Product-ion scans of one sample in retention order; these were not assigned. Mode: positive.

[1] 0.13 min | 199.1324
[69.075, 10], [98.976, 21], [98.979, 16], [157.094, 10], [157.986, 10], [158.015, 100], [180.976, 10]

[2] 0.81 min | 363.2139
[59.069, 9], [280.907, 9], [318.950, 9], [363.210, 68], [363.215, 100]

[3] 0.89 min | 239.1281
[84.082, 13], [89.059, 13], [89.068, 13], [105.030, 13], [163.070, 75], [163.075, 100], [163.082, 42], [197.089, 13], [197.101, 8], [197.139, 8], [239.127, 85]

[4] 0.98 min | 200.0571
[98.972, 39], [98.976, 100], [98.979, 83], [98.984, 28], [139.994, 27], [140.001, 98], [140.005, 60], [140.969, 17], [158.989, 22], [158.993, 33], [158.996, 49], [159.000, 44], [159.028, 22], [200.058, 33]

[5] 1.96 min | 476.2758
[59.071, 3], [335.259, 14], [335.267, 14], [458.262, 14], [459.276, 7], [476.274, 100]

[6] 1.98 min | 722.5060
[472.245, 5], [590.829, 5], [628.845, 5], [705.476, 10], [722.502, 100], [722.514, 74]

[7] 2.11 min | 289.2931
[59.061, 5], [89.058, 5], [160.142, 10], [204.935, 5], [272.260, 16], [289.292, 100]

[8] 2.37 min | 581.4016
[522.338, 36], [522.345, 36], [522.357, 23], [523.327, 41], [523.333, 92], [523.346, 98], [523.352, 88], [523.365, 41], [550.295, 18], [551.307, 14], [581.398, 100], [581.404, 50]

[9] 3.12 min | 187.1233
[67.060, 9], [69.033, 4], [88.022, 14], [105.025, 4], [126.135, 4], [145.094, 18], [187.123, 100]

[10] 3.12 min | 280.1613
[149.018, 42], [149.021, 76], [149.025, 65], [150.020, 43], [150.023, 83], [150.028, 90], [150.037, 14], [205.080, 19], [205.090, 17], [206.080, 19], [206.087, 52], [280.160, 100]

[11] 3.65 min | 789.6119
[153.093, 6], [198.797, 6], [727.693, 6], [727.861, 6], [728.048, 6], [731.804, 6], [789.607, 100], [789.615, 99], [789.623, 77]

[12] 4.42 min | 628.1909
[223.065, 15], [355.063, 15], [371.091, 23], [371.102, 62], [445.114, 31], [611.166, 23], [628.196, 100]

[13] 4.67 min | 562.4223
[59.065, 4], [277.199, 4], [459.203, 4], [500.784, 4], [562.418, 100], [562.425, 55]

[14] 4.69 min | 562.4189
[71.098, 4], [104.110, 4], [370.892, 4], [377.174, 4], [405.121, 4], [438.896, 4], [438.956, 4], [456.905, 4], [460.149, 4], [478.859, 4], [502.148, 4], [504.313, 4], [518.119, 4], [518.673, 4], [518.888, 4], [540.899, 4], [562.412, 100], [562.422, 62]

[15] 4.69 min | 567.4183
[118.119, 4], [175.139, 8], [257.193, 8], [487.365, 4], [493.363, 4], [505.837, 4], [505.904, 4], [507.220, 4], [523.178, 4], [523.892, 4], [549.390, 13], [549.397, 17], [549.417, 17], [567.412, 100], [567.422, 79]

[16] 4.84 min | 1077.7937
[709.213, 5], [909.883, 5], [913.663, 5], [924.689, 5], [948.687, 10], [973.990, 5], [982.399, 5], [985.120, 5], [995.034, 5], [1077.783, 90], [1077.797, 100], [1077.806, 69]

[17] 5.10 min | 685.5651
[148.061, 3], [668.529, 7], [685.557, 66], [685.565, 100]

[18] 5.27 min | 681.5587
[664.481, 13], [681.558, 73], [681.569, 100]

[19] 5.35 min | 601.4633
[59.062, 5], [601.459, 84], [601.466, 100]

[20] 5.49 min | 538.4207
[104.114, 10], [281.047, 20], [521.127, 25], [521.143, 25], [538.414, 75], [538.420, 100]

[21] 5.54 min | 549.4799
[540.889, 19], [540.896, 25], [549.479, 100]

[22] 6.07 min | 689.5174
[282.179, 5], [627.106, 5], [627.510, 5], [627.839, 5], [628.462, 5], [629.305, 5], [629.986, 5], [645.213, 5], [687.385, 10], [689.517, 63], [689.525, 100]

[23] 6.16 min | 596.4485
[133.086, 28], [417.353, 28], [579.467, 28], [579.481, 58], [596.446, 100], [596.453, 72]

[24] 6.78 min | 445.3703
[59.063, 67], [428.378, 100], [428.387, 84], [428.395, 67], [445.372, 84]

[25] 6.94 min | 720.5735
[184.074, 11], [465.349, 11], [543.280, 5], [552.786, 5], [565.334, 5], [589.022, 5], [594.807, 5], [596.856, 5], [599.804, 5], [701.573, 5], [720.573, 94], [720.584, 100]

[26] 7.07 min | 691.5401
[121.015, 7], [557.344, 7], [559.902, 7], [562.778, 7], [567.921, 7], [632.016, 7], [647.773, 7], [691.544, 100]

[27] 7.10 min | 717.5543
[180.862, 4], [184.078, 9], [699.559, 9], [717.547, 100], [717.559, 96]

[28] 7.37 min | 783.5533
[178.125, 5], [721.249, 5], [721.723, 5], [721.792, 5], [723.109, 5], [723.676, 5], [724.010, 5], [783.542, 40], [783.554, 100], [783.562, 55]

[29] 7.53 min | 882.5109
[822.484, 8], [851.496, 8], [882.501, 54], [882.510, 100], [882.522, 83]

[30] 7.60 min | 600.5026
[88.113, 3], [105.071, 3], [313.268, 6], [314.284, 6], [583.491, 9], [600.497, 83], [600.504, 80], [600.511, 100]

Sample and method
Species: Homo sapiens
Preparation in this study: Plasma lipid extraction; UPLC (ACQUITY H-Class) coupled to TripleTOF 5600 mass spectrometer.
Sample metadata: clinical group: cervical intraepithelial neoplasia grade 2/3; material: plasma
Project: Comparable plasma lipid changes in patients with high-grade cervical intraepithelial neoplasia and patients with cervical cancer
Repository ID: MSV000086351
